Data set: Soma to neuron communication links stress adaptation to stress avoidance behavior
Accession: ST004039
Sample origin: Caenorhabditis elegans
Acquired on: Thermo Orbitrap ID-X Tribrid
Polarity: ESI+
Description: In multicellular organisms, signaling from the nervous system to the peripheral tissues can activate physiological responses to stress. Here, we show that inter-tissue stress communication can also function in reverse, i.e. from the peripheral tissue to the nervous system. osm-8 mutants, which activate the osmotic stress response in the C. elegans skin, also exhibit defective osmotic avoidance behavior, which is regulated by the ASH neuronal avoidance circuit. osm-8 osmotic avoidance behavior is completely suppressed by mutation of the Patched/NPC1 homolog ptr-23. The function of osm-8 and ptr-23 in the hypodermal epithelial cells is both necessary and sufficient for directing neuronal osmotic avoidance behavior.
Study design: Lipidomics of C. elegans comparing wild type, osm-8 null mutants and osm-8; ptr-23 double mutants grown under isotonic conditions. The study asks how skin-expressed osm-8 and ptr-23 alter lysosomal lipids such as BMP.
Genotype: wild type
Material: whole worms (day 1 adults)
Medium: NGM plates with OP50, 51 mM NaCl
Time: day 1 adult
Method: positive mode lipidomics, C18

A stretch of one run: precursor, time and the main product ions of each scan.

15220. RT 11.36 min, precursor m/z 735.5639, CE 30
ms2 <- data.frame(mz = c(97.6475, 103.6534, 154.6180, 168.3521, 315.0517, 370.6884, 707.4387),
  intensity = c(0.82, 0.74, 0.98, 1.00, 0.85, 0.84, 1.00))

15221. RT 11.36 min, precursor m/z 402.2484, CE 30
ms2 <- data.frame(mz = c(51.8212, 56.5847, 59.8343, 101.5131, 108.6074, 124.3842, 126.5227, 156.9276),
  intensity = c(0.87, 0.86, 0.94, 0.84, 0.86, 0.94, 0.95, 1.00))

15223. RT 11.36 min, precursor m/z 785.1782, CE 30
ms2 <- data.frame(mz = c(184.0733, 185.0766),
  intensity = c(1.00, 0.04))

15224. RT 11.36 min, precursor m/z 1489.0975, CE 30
ms2 <- data.frame(mz = c(184.0729, 195.2867, 331.3694, 823.4032),
  intensity = c(1.00, 0.11, 0.12, 0.12))

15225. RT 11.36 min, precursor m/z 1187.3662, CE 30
ms2 <- data.frame(mz = c(146.0974, 146.9815, 184.0728, 260.3034, 502.3295, 504.3512, 623.5006, 716.0883, 741.6172, 747.4916, 806.5711),
  intensity = c(0.07, 0.19, 1.00, 0.09, 0.16, 0.12, 0.24, 0.09, 0.08, 0.11, 0.16))

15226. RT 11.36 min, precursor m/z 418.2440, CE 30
ms2 <- data.frame(mz = c(51.9450, 56.0692, 90.9513, 99.8739, 121.0775, 125.9175, 131.0542, 157.9816, 159.8117, 198.0990, 221.0811, 242.0228, 278.8053, 316.9158, 322.7914, 332.7215, 385.0196, 416.0970),
  intensity = c(0.99, 0.87, 0.92, 1.00, 0.92, 0.92, 0.90, 0.90, 0.89, 0.88, 0.89, 0.97, 0.89, 0.87, 0.86, 0.98, 0.93, 0.97))

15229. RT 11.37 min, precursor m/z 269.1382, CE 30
ms2 <- data.frame(mz = c(62.0436, 206.1692),
  intensity = c(0.89, 1.00))

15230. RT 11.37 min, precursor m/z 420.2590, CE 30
ms2 <- data.frame(mz = c(50.0535, 145.6108, 261.9848),
  intensity = c(0.83, 0.78, 1.00))

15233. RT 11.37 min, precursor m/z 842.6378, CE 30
ms2 <- data.frame(mz = c(184.0732, 659.5001, 784.5842),
  intensity = c(1.00, 0.03, 0.07))

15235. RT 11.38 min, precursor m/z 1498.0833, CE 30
ms2 <- data.frame(mz = c(184.0733, 746.5701),
  intensity = c(1.00, 0.11))

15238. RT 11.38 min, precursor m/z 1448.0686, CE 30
ms2 <- data.frame(mz = c(184.0730, 185.1119, 336.9964, 689.4887),
  intensity = c(1.00, 0.09, 0.10, 0.11))

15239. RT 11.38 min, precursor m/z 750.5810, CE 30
ms2 <- data.frame(mz = c(86.0961, 164.0082, 184.0732, 185.0767, 186.0775, 187.0814, 212.1730),
  intensity = c(0.06, 0.06, 1.00, 0.43, 0.40, 0.06, 0.05))

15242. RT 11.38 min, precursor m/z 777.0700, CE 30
ms2 <- data.frame(mz = c(86.0963, 135.0392, 146.9823, 184.0732, 273.2834, 456.4459, 549.4988, 585.4942, 603.5337),
  intensity = c(0.09, 0.06, 0.24, 1.00, 0.06, 0.06, 0.06, 0.08, 0.08))

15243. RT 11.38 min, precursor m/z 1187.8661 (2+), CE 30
ms2 <- data.frame(mz = c(184.0732, 199.3791, 218.2334, 456.9387, 502.3244, 504.3481, 511.3128, 623.5031, 747.5008, 784.5881, 785.5914, 806.5679, 807.5731),
  intensity = c(1.00, 0.06, 0.06, 0.07, 0.09, 0.10, 0.07, 0.17, 0.15, 0.10, 0.11, 0.33, 0.14))

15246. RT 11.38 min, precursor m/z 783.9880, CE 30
ms2 <- data.frame(mz = c(184.0734),
  intensity = c(1.00))

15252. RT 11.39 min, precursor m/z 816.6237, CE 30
ms2 <- data.frame(mz = c(94.5624, 184.0736, 408.5116),
  intensity = c(0.30, 1.00, 0.35))

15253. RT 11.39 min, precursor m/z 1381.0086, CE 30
ms2 <- data.frame(mz = c(146.1252, 271.9153, 549.4846, 550.4931, 1312.8745),
  intensity = c(0.16, 0.18, 1.00, 0.70, 0.19))

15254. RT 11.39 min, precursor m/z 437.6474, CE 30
ms2 <- data.frame(mz = c(75.0935, 93.7095, 98.7484, 126.6617, 132.5423, 133.0846, 136.6502, 202.7467, 224.7375, 358.6100),
  intensity = c(0.81, 0.84, 0.71, 1.00, 0.81, 0.77, 0.85, 0.86, 0.78, 0.76))

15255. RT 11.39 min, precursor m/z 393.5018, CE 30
ms2 <- data.frame(mz = c(71.6772, 84.3382, 120.3401, 136.3355, 203.7874),
  intensity = c(0.82, 0.98, 0.83, 1.00, 0.97))

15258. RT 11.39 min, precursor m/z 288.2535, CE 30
ms2 <- data.frame(mz = c(55.0095, 75.0178, 88.0753, 106.0861, 256.1625),
  intensity = c(0.34, 0.32, 0.38, 1.00, 0.32))

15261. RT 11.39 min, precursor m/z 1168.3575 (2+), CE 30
ms2 <- data.frame(mz = c(182.4033, 184.0730, 185.7474, 468.1829, 623.5031, 724.7463, 768.5531, 784.6057, 806.5644, 1410.6636),
  intensity = c(0.08, 1.00, 0.07, 0.07, 0.13, 0.07, 0.13, 0.09, 0.20, 0.10))

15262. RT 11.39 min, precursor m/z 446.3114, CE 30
ms2 <- data.frame(mz = c(61.2671, 65.3004, 110.2164, 148.8466, 161.8992, 171.5891, 178.5458),
  intensity = c(0.73, 0.74, 0.80, 0.90, 0.93, 0.88, 1.00))

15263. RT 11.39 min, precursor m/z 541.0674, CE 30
ms2 <- data.frame(mz = c(112.2539, 147.4707, 246.0055, 404.9273, 519.8049),
  intensity = c(0.99, 0.88, 0.87, 1.00, 0.93))

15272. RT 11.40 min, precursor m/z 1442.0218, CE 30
ms2 <- data.frame(mz = c(219.0507, 327.2875, 549.4905, 611.5045, 931.5798),
  intensity = c(0.20, 0.39, 1.00, 0.87, 0.21))

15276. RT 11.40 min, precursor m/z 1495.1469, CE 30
ms2 <- data.frame(mz = c(184.0732, 185.0765, 186.0784, 746.5718, 747.5693, 748.5756),
  intensity = c(1.00, 0.15, 0.06, 0.03, 0.04, 0.04))

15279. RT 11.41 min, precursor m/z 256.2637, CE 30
ms2 <- data.frame(mz = c(111.0447, 132.9912, 217.0924, 256.2637),
  intensity = c(0.20, 0.20, 0.19, 1.00))

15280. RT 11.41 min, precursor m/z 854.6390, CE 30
ms2 <- data.frame(mz = c(184.0735, 204.8844, 374.0497, 465.2530, 497.9659),
  intensity = c(1.00, 0.10, 0.12, 0.10, 0.11))

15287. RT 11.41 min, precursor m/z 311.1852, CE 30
ms2 <- data.frame(mz = c(59.3504, 64.3995, 65.3771, 65.4188, 109.1014, 263.7289),
  intensity = c(0.83, 0.91, 0.83, 0.89, 0.91, 1.00))

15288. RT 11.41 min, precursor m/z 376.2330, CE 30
ms2 <- data.frame(mz = c(50.4152, 50.4185, 76.9987, 90.2987, 106.5915, 172.0476, 353.8402),
  intensity = c(0.85, 1.00, 0.72, 0.82, 0.75, 0.67, 0.84))

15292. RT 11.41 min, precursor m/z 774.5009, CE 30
ms2 <- data.frame(mz = c(109.0671, 164.0077, 184.0731, 397.8369, 531.9919, 633.4888),
  intensity = c(0.28, 0.43, 1.00, 0.31, 0.29, 0.47))

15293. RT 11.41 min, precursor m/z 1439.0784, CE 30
ms2 <- data.frame(mz = c(184.0729, 185.0769, 254.1649, 275.1810, 374.4043),
  intensity = c(1.00, 0.17, 0.11, 0.11, 0.11))

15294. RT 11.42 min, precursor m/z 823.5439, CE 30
ms2 <- data.frame(mz = c(86.0963, 184.0732, 185.0766),
  intensity = c(0.04, 1.00, 0.09))

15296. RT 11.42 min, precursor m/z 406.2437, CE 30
ms2 <- data.frame(mz = c(54.0907, 96.7898, 161.1148, 263.0960, 273.6333, 290.5432),
  intensity = c(0.97, 0.88, 0.89, 0.96, 1.00, 0.91))

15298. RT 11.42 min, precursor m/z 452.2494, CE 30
ms2 <- data.frame(mz = c(57.5962, 61.0542, 66.0792, 89.0602, 141.4166, 163.6012),
  intensity = c(0.91, 0.84, 0.86, 0.90, 0.92, 1.00))

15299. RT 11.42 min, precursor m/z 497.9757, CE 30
ms2 <- data.frame(mz = c(55.0741, 64.9015, 73.1874, 114.4296, 140.4026, 408.6819),
  intensity = c(0.87, 0.97, 0.90, 0.93, 0.98, 1.00))

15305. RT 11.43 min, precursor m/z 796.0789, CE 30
ms2 <- data.frame(mz = c(184.0733),
  intensity = c(1.00))

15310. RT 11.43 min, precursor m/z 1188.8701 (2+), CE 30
ms2 <- data.frame(mz = c(181.9507, 184.0733, 229.6781, 471.0825, 623.4959),
  intensity = c(0.16, 1.00, 0.17, 0.16, 0.15))

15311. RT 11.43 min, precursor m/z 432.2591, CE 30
ms2 <- data.frame(mz = c(54.6359, 58.3656, 63.9587, 88.1116, 115.7382, 131.3653, 133.7501, 144.6363, 155.5405),
  intensity = c(0.99, 1.00, 0.98, 0.97, 0.89, 0.86, 0.93, 0.97, 0.97))

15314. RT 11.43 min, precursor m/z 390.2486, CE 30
ms2 <- data.frame(mz = c(94.5915, 105.3792, 109.2315, 129.3954, 134.2733, 136.0185, 149.0234),
  intensity = c(0.18, 0.19, 0.18, 0.18, 0.20, 0.17, 1.00))

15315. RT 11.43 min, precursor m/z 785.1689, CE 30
ms2 <- data.frame(mz = c(86.0963, 184.0733, 185.0764),
  intensity = c(0.03, 1.00, 0.04))

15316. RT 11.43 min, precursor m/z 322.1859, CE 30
ms2 <- data.frame(mz = c(51.5225, 59.0258, 75.6144, 91.5467, 106.4701, 137.4049, 147.0632, 171.3562, 259.2820),
  intensity = c(0.77, 0.97, 0.83, 0.81, 0.81, 1.00, 0.88, 0.74, 0.99))

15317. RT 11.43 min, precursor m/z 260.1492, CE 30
ms2 <- data.frame(mz = c(68.0092, 87.9715, 137.0741, 191.8566, 248.7432),
  intensity = c(0.97, 0.91, 0.88, 1.00, 0.86))

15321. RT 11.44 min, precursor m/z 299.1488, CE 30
ms2 <- data.frame(mz = c(105.2344, 123.6459, 131.2171, 149.0363, 174.5616, 261.5533),
  intensity = c(0.73, 0.69, 0.91, 0.82, 0.75, 1.00))

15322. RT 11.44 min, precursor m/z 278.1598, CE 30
ms2 <- data.frame(mz = c(59.9276, 149.0234, 188.0692, 227.2181),
  intensity = c(0.68, 1.00, 0.65, 0.68))

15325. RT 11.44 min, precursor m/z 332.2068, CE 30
ms2 <- data.frame(mz = c(52.1387, 84.5350, 104.3677, 310.7662),
  intensity = c(0.99, 0.83, 1.00, 0.91))

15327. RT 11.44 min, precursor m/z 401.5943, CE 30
ms2 <- data.frame(mz = c(88.1122, 97.0646, 137.8978, 385.3155),
  intensity = c(1.00, 0.98, 0.66, 0.68))

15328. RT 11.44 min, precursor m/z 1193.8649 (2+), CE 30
ms2 <- data.frame(mz = c(184.0738, 273.9526, 899.4316),
  intensity = c(1.00, 0.24, 0.22))

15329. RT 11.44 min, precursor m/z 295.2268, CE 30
ms2 <- data.frame(mz = c(51.5080, 68.8073, 161.0004, 266.7200),
  intensity = c(0.88, 0.86, 0.96, 1.00))

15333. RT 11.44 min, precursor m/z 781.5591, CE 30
ms2 <- data.frame(mz = c(90.9695, 146.9820, 184.0731, 344.9694, 598.4880),
  intensity = c(0.18, 0.52, 1.00, 0.20, 0.37))

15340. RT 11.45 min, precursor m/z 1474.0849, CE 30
ms2 <- data.frame(mz = c(184.0731, 784.5858),
  intensity = c(1.00, 0.10))

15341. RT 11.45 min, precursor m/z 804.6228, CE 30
ms2 <- data.frame(mz = c(184.0731, 746.5773),
  intensity = c(1.00, 0.07))

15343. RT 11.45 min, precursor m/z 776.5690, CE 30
ms2 <- data.frame(mz = c(86.0963, 96.9707, 146.9816, 184.0733, 299.7167, 545.0707, 603.5378, 623.4968),
  intensity = c(0.17, 0.06, 0.22, 1.00, 0.08, 0.08, 0.30, 0.14))

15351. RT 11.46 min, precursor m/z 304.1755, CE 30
ms2 <- data.frame(mz = c(57.2186, 65.7203, 71.0690, 80.8563),
  intensity = c(0.91, 0.87, 1.00, 0.95))

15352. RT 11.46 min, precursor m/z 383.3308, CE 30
ms2 <- data.frame(mz = c(58.0191, 60.8867, 66.5569, 74.7001, 158.5679, 262.6819, 383.3299),
  intensity = c(0.24, 0.24, 0.26, 0.26, 0.26, 0.25, 1.00))

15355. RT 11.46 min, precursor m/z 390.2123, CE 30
ms2 <- data.frame(mz = c(123.0800, 149.0231, 162.9708, 167.0340, 174.0536),
  intensity = c(0.16, 1.00, 0.17, 0.19, 0.14))

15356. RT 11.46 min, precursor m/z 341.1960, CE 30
ms2 <- data.frame(mz = c(59.2834, 97.7899, 114.1815, 121.3318, 153.7951, 217.4964, 219.8400),
  intensity = c(0.78, 1.00, 0.77, 0.75, 0.85, 0.98, 0.80))

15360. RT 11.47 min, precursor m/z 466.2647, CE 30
ms2 <- data.frame(mz = c(97.0644, 106.3497, 345.8280),
  intensity = c(1.00, 0.85, 0.93))

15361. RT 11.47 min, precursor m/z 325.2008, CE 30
ms2 <- data.frame(mz = c(91.8683, 129.8860, 210.7789),
  intensity = c(1.00, 0.93, 0.92))

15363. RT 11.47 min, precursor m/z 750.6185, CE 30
ms2 <- data.frame(mz = c(104.1085, 117.0684, 120.9673, 154.8605, 184.0732, 185.0762, 186.0786, 732.4631),
  intensity = c(0.03, 0.04, 0.05, 0.03, 1.00, 0.29, 0.20, 0.04))

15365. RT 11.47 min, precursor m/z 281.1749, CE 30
ms2 <- data.frame(mz = c(61.8973, 67.0652, 165.9521, 178.0860),
  intensity = c(1.00, 0.87, 0.91, 0.91))

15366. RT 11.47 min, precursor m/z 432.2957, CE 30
ms2 <- data.frame(mz = c(51.3556, 88.1115, 94.5149, 117.1135, 133.1786, 161.7250),
  intensity = c(0.60, 1.00, 0.59, 0.65, 0.57, 0.64))

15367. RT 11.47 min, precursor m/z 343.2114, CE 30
ms2 <- data.frame(mz = c(50.5830, 194.7316, 312.8020),
  intensity = c(0.99, 1.00, 0.94))

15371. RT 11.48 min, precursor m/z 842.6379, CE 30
ms2 <- data.frame(mz = c(184.0731, 784.5881),
  intensity = c(1.00, 0.06))

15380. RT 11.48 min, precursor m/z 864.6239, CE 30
ms2 <- data.frame(mz = c(135.1177, 145.1014, 170.0581, 184.0732, 353.3046, 416.9907, 637.5204, 643.4371),
  intensity = c(0.09, 0.09, 0.34, 0.49, 0.40, 0.08, 1.00, 0.08))

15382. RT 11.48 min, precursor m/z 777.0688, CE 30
ms2 <- data.frame(mz = c(86.0964, 146.9825, 184.0733, 603.5369, 604.5383),
  intensity = c(0.13, 0.23, 1.00, 0.21, 0.11))

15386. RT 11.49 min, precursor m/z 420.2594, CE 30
ms2 <- data.frame(mz = c(56.0014, 144.9888, 337.7566, 403.2740),
  intensity = c(1.00, 0.91, 0.99, 0.86))

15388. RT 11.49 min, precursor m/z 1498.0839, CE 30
ms2 <- data.frame(mz = c(184.0731, 185.0767, 251.8606, 1214.3599),
  intensity = c(1.00, 0.06, 0.06, 0.05))

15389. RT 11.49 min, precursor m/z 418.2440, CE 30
ms2 <- data.frame(mz = c(59.9616, 97.0649, 140.0174, 180.0331),
  intensity = c(0.95, 0.96, 1.00, 0.93))

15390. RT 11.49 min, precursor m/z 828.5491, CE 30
ms2 <- data.frame(mz = c(90.9194, 92.0695, 159.0295, 184.0734, 192.0404, 325.2791, 828.5526),
  intensity = c(0.22, 0.21, 0.23, 1.00, 0.42, 0.26, 0.58))

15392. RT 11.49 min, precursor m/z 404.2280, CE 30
ms2 <- data.frame(mz = c(54.6891, 54.9689, 63.7113, 89.4235, 135.7513, 254.9699),
  intensity = c(0.83, 0.87, 0.92, 0.83, 1.00, 0.86))

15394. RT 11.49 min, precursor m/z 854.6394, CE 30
ms2 <- data.frame(mz = c(107.5804, 123.4100, 131.4016, 184.0733, 399.9869, 518.5010),
  intensity = c(0.12, 0.12, 0.10, 1.00, 0.11, 0.12))

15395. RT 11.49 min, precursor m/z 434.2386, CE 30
ms2 <- data.frame(mz = c(58.7852, 78.6885, 103.8033, 116.5008, 134.7757, 206.3609, 208.0177, 291.8906, 316.9608),
  intensity = c(0.95, 0.80, 0.85, 0.88, 0.92, 0.97, 0.96, 1.00, 0.97))

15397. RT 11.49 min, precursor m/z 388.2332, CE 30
ms2 <- data.frame(mz = c(75.3892, 88.1120, 125.2240, 137.3385, 234.5096, 235.3168),
  intensity = c(0.59, 1.00, 0.48, 0.58, 0.56, 0.49))

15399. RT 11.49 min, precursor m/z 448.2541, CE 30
ms2 <- data.frame(mz = c(76.9589, 88.1119, 218.8998, 400.6776),
  intensity = c(0.99, 1.00, 0.81, 0.96))
